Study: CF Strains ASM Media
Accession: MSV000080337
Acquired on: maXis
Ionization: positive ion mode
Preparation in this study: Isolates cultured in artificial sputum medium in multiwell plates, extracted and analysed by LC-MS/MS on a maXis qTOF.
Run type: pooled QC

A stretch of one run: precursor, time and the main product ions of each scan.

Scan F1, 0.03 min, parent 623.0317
```
134.994/156
287.954/145
288.927/102
309.948/134
310.998/141
311.948/97
329.955/201
331.954/108
332.940/126
351.963/102
374.058/143
393.974/123
395.974/193
411.978/160
413.978/93
415.969/193
416.957/136
434.963/111
455.994/189
466.832/136
475.995/186
477.989/475
478.987/165
539.590/115
540.006/905
541.003/191
558.013/561
559.024/102
602.019/238
623.034/999
```

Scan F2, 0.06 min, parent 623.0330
```
105.983/96
227.964/90
274.929/64
289.951/122
290.930/60
329.958/93
331.955/131
345.938/92
351.958/78
353.964/109
354.931/79
393.966/266
413.978/71
415.972/134
455.992/174
457.970/63
475.987/232
477.988/315
540.008/999
541.011/149
558.013/90
623.034/849
```

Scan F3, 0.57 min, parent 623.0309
```
189.964/178
287.938/160
289.946/137
290.923/196
291.936/125
310.826/175
314.944/183
331.959/142
351.968/249
353.960/242
393.967/211
395.971/114
412.074/173
413.984/168
414.975/119
415.975/343
416.026/226
456.050/206
457.986/221
475.990/267
477.990/257
478.978/107
540.010/999
541.003/270
558.014/305
623.029/793
```

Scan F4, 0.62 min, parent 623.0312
```
123.994/160
248.987/104
269.943/120
289.944/160
290.920/132
329.968/104
331.955/106
351.957/162
353.948/91
354.927/110
392.046/146
393.973/236
395.973/101
413.969/175
415.974/93
416.970/87
433.982/158
455.983/235
457.982/108
475.994/160
477.992/284
478.976/166
495.992/116
540.007/992
541.014/97
558.016/166
558.076/205
623.029/999
```

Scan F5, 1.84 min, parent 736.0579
```
115.034/226
116.042/134
175.057/81
282.088/125
330.910/110
346.094/83
388.857/83
409.069/121
431.666/79
436.832/79
454.816/125
468.526/140
480.821/97
482.911/86
514.843/61
528.925/110
531.800/61
550.770/90
567.938/97
568.943/81
572.229/105
614.159/97
621.987/50
644.010/999
644.123/53
644.163/112
645.021/191
645.965/99
648.408/88
```

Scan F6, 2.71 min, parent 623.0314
```
125.990/278
126.989/187
186.962/144
204.979/177
206.976/131
224.937/131
229.937/159
269.940/167
287.950/142
288.936/177
308.996/147
320.222/147
331.950/228
338.741/152
350.792/192
353.960/152
393.970/283
395.968/200
411.747/157
413.981/225
419.243/169
450.688/142
455.989/147
456.428/142
475.996/286
477.994/324
490.656/149
494.928/134
540.008/812
540.194/142
541.009/167
558.011/288
559.011/147
559.279/134
573.838/134
623.029/999
```

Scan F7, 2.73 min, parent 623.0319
```
113.972/109
182.972/107
183.952/107
184.964/116
186.091/103
204.000/114
245.916/92
245.938/101
246.917/92
248.980/92
252.932/94
274.930/130
275.012/128
290.930/98
291.930/105
314.965/98
350.014/110
351.033/127
352.984/100
353.974/89
356.800/98
376.191/94
400.825/109
413.967/159
415.970/197
416.950/116
457.962/121
475.991/275
477.990/395
478.051/179
540.007/811
540.062/100
541.002/237
558.016/246
594.292/118
623.032/999
```

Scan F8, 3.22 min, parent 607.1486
```
146.069/114
203.915/126
213.190/100
279.081/65
301.075/999
301.111/83
302.073/346
303.029/70
303.075/128
319.084/77
323.055/128
327.098/56
327.249/99
329.062/63
329.146/95
330.071/88
330.107/66
335.043/75
345.059/82
356.064/53
371.066/54
371.075/95
386.082/78
397.290/80
409.081/83
427.032/95
428.981/63
433.146/80
474.954/53
505.933/109
516.946/54
518.996/49
538.006/70
594.825/53
595.120/73
596.125/60
```

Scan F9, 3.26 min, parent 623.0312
```
125.990/179
145.012/173
165.091/176
167.941/209
245.941/242
248.987/202
267.947/169
298.060/186
301.070/677
310.994/173
323.058/166
324.053/192
331.947/229
332.960/192
347.256/179
356.939/202
372.967/176
391.999/226
393.973/275
394.021/179
395.968/199
413.985/176
415.973/219
477.991/302
478.086/166
479.057/166
505.862/179
538.061/209
539.955/279
540.009/829
540.093/212
541.012/471
542.849/169
558.017/448
616.461/242
623.034/999
```

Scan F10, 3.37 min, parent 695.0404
```
156.011/308
157.015/49
270.829/49
271.032/999
271.072/68
272.033/194
273.028/123
299.018/49
327.002/42
327.995/44
345.010/57
380.464/43
421.885/37
422.252/38
425.030/50
425.184/37
426.019/35
427.013/44
440.963/38
477.001/37
502.577/37
530.732/34
566.026/38
579.003/312
579.269/41
580.005/228
580.995/159
582.986/46
583.993/40
597.015/368
598.019/114
599.009/93
599.997/47
602.003/39
619.046/34
620.060/50
```

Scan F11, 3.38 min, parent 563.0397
```
108.045/18
109.976/12
131.033/12
137.005/10
156.012/57
157.017/15
159.949/10
192.223/11
199.956/21
208.164/12
223.057/10
236.986/10
237.991/10
249.002/13
271.033/70
273.026/14
274.037/13
277.953/10
292.818/11
293.014/999
294.017/112
295.012/112
296.112/10
308.978/11
311.024/19
326.989/16
327.989/10
328.980/12
330.975/14
345.004/37
345.999/16
363.012/29
```

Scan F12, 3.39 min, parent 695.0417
```
108.046/71
154.017/64
156.015/207
158.009/65
175.136/60
271.031/999
272.036/227
273.744/59
274.038/107
293.014/185
294.015/62
314.995/60
364.015/64
403.651/62
425.034/65
427.221/66
453.092/78
466.673/79
468.848/61
512.496/69
561.043/72
579.004/473
580.004/126
583.024/79
595.978/71
597.018/408
598.016/86
599.003/216
600.983/100
603.481/62
610.985/71
618.984/65
620.022/81
620.991/60
666.019/61
670.907/64
```

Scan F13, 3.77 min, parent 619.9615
```
103.006/203
122.991/193
186.959/231
201.877/190
207.977/193
228.135/224
230.966/251
243.937/207
274.932/176
286.950/224
287.946/224
289.934/190
292.842/179
293.009/227
332.934/176
349.972/248
350.959/179
353.948/183
355.936/186
376.954/196
391.963/196
395.960/186
415.969/389
438.903/193
455.979/300
475.993/176
476.046/220
476.996/279
477.990/424
478.970/203
498.906/207
506.908/227
540.010/999
558.013/730
602.602/217
611.408/203
```

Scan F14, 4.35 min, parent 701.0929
```
131.010/15
146.171/17
173.933/22
218.164/19
224.198/16
260.233/34
276.147/20
296.058/15
312.071/18
333.063/440
333.185/16
334.065/99
335.066/18
335.995/16
336.242/17
351.741/23
352.995/20
354.913/18
354.980/21
355.045/999
356.045/149
357.045/62
358.055/15
385.057/28
391.027/24
393.196/19
395.213/16
446.994/15
466.007/18
527.001/22
554.905/15
660.101/45
661.098/29
663.067/16
681.078/31
683.076/17
```

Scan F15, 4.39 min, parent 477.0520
```
97.895/54
187.109/109
194.071/144
203.762/116
213.167/97
216.950/128
244.012/97
246.031/61
279.194/120
298.073/111
304.813/109
324.035/76
334.005/137
349.023/399
350.026/137
350.921/80
367.034/265
368.046/201
369.031/83
374.188/118
375.081/71
385.001/71
385.046/999
385.286/80
387.035/83
393.460/180
403.012/85
405.022/71
408.060/97
422.031/73
433.042/59
```

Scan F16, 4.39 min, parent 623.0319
```
120.995/66
156.012/117
156.076/70
158.007/59
213.129/68
228.967/64
283.867/73
292.927/60
311.081/999
312.085/331
312.127/78
312.229/64
313.070/158
331.953/93
333.943/60
336.954/65
352.938/61
368.966/73
374.789/69
393.975/110
395.004/78
395.971/67
413.977/88
415.969/71
427.768/64
455.996/99
457.061/61
475.993/124
477.989/206
540.004/413
540.047/83
541.026/76
557.770/63
558.015/73
617.523/60
623.039/145
```

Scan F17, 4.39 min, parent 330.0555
```
98.977/810
181.121/823
214.981/999
216.029/688
217.968/688
246.955/540
265.026/756
269.766/661
282.870/351
283.097/729
311.078/446
```

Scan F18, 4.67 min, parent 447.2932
```
115.040/67
130.994/101
159.121/40
222.096/57
222.926/72
224.949/46
258.920/45
274.979/76
280.881/48
289.035/69
299.152/77
309.171/65
323.832/77
331.232/62
337.009/65
338.891/40
353.029/148
366.720/43
371.184/60
434.815/88
447.294/999
```

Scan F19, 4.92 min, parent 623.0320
```
125.994/196
131.003/112
215.066/124
222.783/120
222.985/108
248.980/103
252.910/112
256.291/120
269.927/126
269.994/124
291.948/114
293.001/114
310.009/122
328.819/120
351.961/269
353.957/151
369.072/116
393.963/207
394.936/105
411.980/213
413.982/107
414.981/107
415.971/397
448.230/107
454.717/116
455.982/623
457.976/192
475.987/279
477.982/507
510.112/114
538.411/124
540.004/999
540.239/134
558.014/432
585.566/105
623.031/653
```

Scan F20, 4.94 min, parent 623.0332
```
107.036/120
115.031/141
168.000/131
186.966/124
213.004/110
245.065/106
245.941/120
248.980/131
267.931/104
290.957/106
296.209/114
323.924/106
325.848/145
329.954/135
331.951/114
331.991/112
355.007/143
393.963/189
394.964/106
400.073/172
404.822/120
441.213/126
455.997/259
458.072/141
475.999/344
476.989/230
477.988/253
511.748/116
520.532/112
538.019/122
540.006/999
540.073/124
541.011/220
558.019/448
559.019/126
623.031/902
```

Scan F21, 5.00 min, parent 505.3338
```
131.005/101
179.110/138
187.147/88
192.934/140
194.248/86
206.974/122
214.975/115
215.060/86
234.140/65
244.807/129
252.035/135
255.118/86
260.958/92
260.997/52
278.197/207
279.194/108
301.140/129
314.174/81
319.190/81
322.855/122
329.887/110
339.220/70
359.259/88
369.126/88
384.837/77
390.984/77
464.348/70
485.372/92
501.783/115
503.320/95
505.336/999
```

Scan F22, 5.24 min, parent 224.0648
```
90.904/100
91.075/137
107.050/91
113.057/75
118.044/116
128.844/75
135.039/80
140.113/92
149.024/102
152.057/89
164.987/113
165.055/118
169.031/94
179.064/309
180.058/97
180.977/99
182.953/86
191.001/561
191.040/97
192.002/269
194.997/108
196.974/92
197.000/110
202.852/87
206.101/97
207.034/999
208.031/137
208.060/89
208.970/121
209.012/628
209.039/105
209.920/86
210.012/305
210.039/97
211.008/129
222.110/118
```

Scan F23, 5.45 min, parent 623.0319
```
131.005/163
245.937/178
246.989/198
250.906/209
265.940/163
289.846/169
289.945/160
308.866/183
312.261/200
327.130/160
331.953/292
333.950/206
338.744/157
350.969/180
351.957/172
353.962/215
373.009/180
390.952/169
393.966/209
415.978/186
435.884/223
454.883/160
455.984/243
456.992/195
475.991/255
477.565/163
477.996/392
478.060/215
512.103/172
532.051/212
539.011/198
540.010/999
541.008/209
558.011/240
621.490/172
623.030/913
```

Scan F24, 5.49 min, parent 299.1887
```
117.074/34
128.049/26
135.915/34
149.011/40
152.062/25
156.133/20
166.214/36
168.087/24
169.122/30
176.111/40
179.973/30
181.095/34
182.096/37
184.113/563
185.117/48
196.111/57
200.104/30
212.016/33
212.106/430
213.113/161
214.107/26
217.994/35
228.974/49
240.102/65
241.105/43
247.171/34
257.075/32
267.138/42
267.736/32
268.097/999
269.100/259
269.740/22
270.101/68
272.040/30
272.095/50
286.114/50
```

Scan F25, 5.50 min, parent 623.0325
```
118.975/54
189.997/44
198.944/58
201.109/44
213.187/47
226.975/46
245.937/42
248.921/42
248.977/44
308.954/58
312.064/45
314.943/48
321.703/41
322.105/999
323.110/205
326.994/50
331.958/72
332.952/56
362.844/46
375.955/45
393.971/89
394.060/47
421.672/51
427.977/43
445.910/56
455.991/59
456.984/42
475.998/50
477.989/147
490.035/50
504.556/43
535.270/42
539.955/43
540.009/259
621.487/45
623.031/212
```

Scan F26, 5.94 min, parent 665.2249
```
117.046/42
141.879/39
168.985/32
185.134/37
268.100/27
276.090/47
294.873/30
306.986/36
335.310/43
336.122/147
337.123/73
337.173/26
338.133/38
344.121/42
349.244/39
350.080/28
352.095/999
353.101/223
353.155/44
354.094/144
355.093/44
355.299/35
355.411/31
356.071/42
365.092/39
386.070/28
387.016/30
402.047/26
406.027/30
407.085/27
446.011/34
453.184/32
468.077/26
503.989/25
570.911/40
632.330/48
```

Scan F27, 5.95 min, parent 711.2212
```
136.960/57
159.987/49
223.047/44
258.076/46
268.095/52
276.089/46
310.181/41
314.155/41
327.990/46
334.114/50
336.122/340
337.126/250
360.070/46
370.070/65
371.068/42
376.001/51
386.938/45
389.092/43
398.092/999
398.139/69
398.353/50
399.096/226
402.025/54
402.198/42
402.737/46
404.058/46
416.103/706
416.163/52
417.103/105
419.108/42
439.127/53
498.990/50
535.035/45
610.975/53
612.996/42
711.227/68
```

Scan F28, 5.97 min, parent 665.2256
```
88.039/147
121.107/84
124.941/94
137.074/84
143.141/84
156.198/99
235.190/71
251.725/92
268.100/58
284.181/74
289.173/97
295.200/89
336.117/287
337.127/79
346.163/58
349.043/96
352.095/999
352.158/104
353.099/391
354.097/81
355.104/92
377.151/79
378.000/84
388.069/102
406.046/84
407.317/81
409.108/79
439.719/74
447.023/104
464.874/84
474.382/68
483.727/58
506.974/73
551.030/77
634.351/86
644.156/87
```

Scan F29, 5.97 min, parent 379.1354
```
115.038/46
164.930/43
186.085/35
232.906/44
232.949/46
240.904/44
242.117/52
252.985/41
268.096/214
268.933/48
269.098/46
286.125/52
294.123/36
305.079/120
305.977/36
306.088/40
308.136/48
310.755/45
312.830/37
313.287/40
314.082/40
319.095/125
319.183/49
319.212/60
328.106/219
331.271/52
333.068/48
333.115/195
335.099/50
336.121/999
337.124/226
338.127/66
342.074/45
342.116/345
342.239/62
360.074/36
```

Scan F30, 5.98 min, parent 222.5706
```
83.088/478
84.999/442
116.986/400
119.051/385
131.001/706
131.030/321
135.045/285
141.073/378
151.146/328
154.014/414
178.050/392
179.062/621
184.112/999
188.960/293
192.010/307
196.839/385
200.039/264
207.047/371
209.011/250
209.154/357
212.108/678
213.117/628
```

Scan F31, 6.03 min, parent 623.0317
```
115.984/182
123.999/191
176.066/191
183.957/159
208.968/182
246.936/165
258.064/159
286.112/215
291.945/212
292.929/170
311.946/191
317.946/182
336.129/356
336.939/284
351.954/162
353.958/159
393.975/311
394.948/156
413.974/174
414.970/162
415.962/221
416.959/269
417.771/230
434.259/182
455.825/159
456.029/230
475.984/377
477.990/545
493.995/162
495.994/260
536.112/182
540.006/999
558.014/332
559.037/203
576.850/188
623.035/984
```

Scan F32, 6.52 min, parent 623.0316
```
112.030/132
113.998/122
238.936/86
241.194/99
246.964/102
248.973/82
285.944/89
292.923/80
307.950/109
309.955/114
311.945/84
322.277/102
324.225/87
331.958/111
351.968/92
352.939/86
353.970/82
371.966/96
393.980/131
394.952/106
413.980/89
415.978/99
416.978/106
426.674/97
455.983/228
457.022/82
475.992/134
477.989/310
478.972/104
514.914/80
540.007/473
541.008/96
558.014/82
559.040/127
621.429/141
623.034/999
```

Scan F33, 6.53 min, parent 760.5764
```
86.095/100
184.076/999
199.185/58
220.962/86
261.115/88
264.095/76
272.170/88
325.106/74
331.745/68
337.027/48
371.156/116
409.129/106
426.884/108
435.764/60
472.219/92
474.971/60
504.364/100
559.000/98
565.916/98
577.561/78
588.895/82
594.693/68
636.952/64
648.999/74
667.034/62
675.005/66
679.044/48
683.974/72
702.006/66
727.054/108
743.987/56
758.348/46
758.560/106
```

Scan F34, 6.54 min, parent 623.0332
```
105.011/156
115.040/178
123.998/178
135.006/154
211.091/151
225.969/156
248.920/154
274.929/162
289.947/239
291.931/222
295.081/154
330.949/154
332.995/159
351.961/230
353.962/351
354.969/176
361.943/176
371.160/162
391.192/206
393.975/200
395.960/324
413.975/165
414.965/189
415.980/266
416.990/178
455.988/296
458.771/200
461.260/162
475.994/285
477.989/648
489.687/170
495.992/189
540.003/568
558.019/426
587.035/189
623.031/999
```

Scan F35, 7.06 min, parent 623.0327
```
124.003/197
125.992/186
171.988/272
212.975/225
225.047/197
233.189/229
244.922/197
246.146/205
264.260/233
267.944/197
271.946/237
287.950/304
290.002/249
292.920/197
369.340/320
393.973/300
395.968/229
415.972/336
417.965/245
420.786/249
455.977/221
475.992/363
476.992/217
477.987/569
481.461/265
526.294/265
540.008/810
541.009/340
558.016/592
559.036/186
587.040/217
603.026/213
620.346/186
621.175/186
621.414/265
623.033/999
```

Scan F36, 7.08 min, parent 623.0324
```
144.066/132
186.976/128
188.007/135
213.108/111
217.126/137
227.994/130
273.987/108
283.013/120
287.945/135
288.931/128
290.018/123
292.932/130
294.948/135
311.029/152
333.936/123
351.968/123
354.127/161
393.975/103
403.132/137
414.951/118
415.966/142
451.886/135
457.983/181
475.991/118
477.985/181
478.987/161
494.016/205
538.508/135
540.005/783
542.022/125
551.035/103
558.013/197
558.225/108
559.113/156
620.608/106
623.030/999
```

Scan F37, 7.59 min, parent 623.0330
```
102.978/198
105.989/168
204.970/195
207.969/168
223.998/158
230.926/180
233.019/217
243.937/198
248.995/205
264.260/198
267.947/186
274.925/174
291.225/186
299.103/220
327.961/158
331.956/217
351.963/183
358.811/161
391.983/177
395.969/161
414.971/183
415.976/168
416.959/267
421.235/192
475.988/254
476.970/168
477.992/360
496.985/168
540.005/868
540.991/254
558.012/332
618.204/214
619.366/161
619.446/282
620.311/158
623.032/999
```

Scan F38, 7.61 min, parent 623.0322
```
190.929/170
190.981/167
204.987/216
247.939/161
247.996/236
249.021/183
249.981/197
252.935/174
264.270/180
265.269/278
268.920/197
289.940/200
314.961/206
331.963/367
333.943/249
334.947/161
337.114/203
350.954/170
351.967/380
354.935/183
356.961/295
373.961/295
413.976/265
414.979/183
428.034/219
434.967/193
475.985/396
477.991/642
478.967/197
540.008/730
541.003/223
559.649/180
619.420/193
620.438/174
621.411/180
623.032/999
```

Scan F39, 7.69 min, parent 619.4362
```
103.004/250
118.085/250
125.990/258
140.962/275
184.089/271
184.970/220
186.959/237
254.928/233
264.263/262
265.940/216
267.944/241
270.988/237
273.040/267
289.183/271
294.975/254
308.011/258
309.950/207
321.250/258
326.782/284
331.952/517
341.218/241
352.943/254
359.158/309
411.993/224
413.984/300
415.973/372
457.992/224
477.994/322
518.004/271
525.209/212
539.385/254
540.004/491
558.025/749
597.096/224
599.210/212
619.443/999
```

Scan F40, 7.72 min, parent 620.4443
```
119.053/285
138.088/302
204.975/218
245.940/227
248.908/214
264.266/374
268.927/315
282.298/197
289.947/222
291.938/243
294.306/264
319.212/218
343.815/285
351.961/390
354.943/197
358.100/206
359.289/201
394.979/239
395.047/197
413.988/437
414.178/252
415.972/214
419.023/235
436.960/193
455.994/231
457.847/227
475.992/369
477.992/365
478.047/311
519.045/193
540.007/999
540.057/210
540.992/231
558.025/617
584.245/222
620.441/458
```
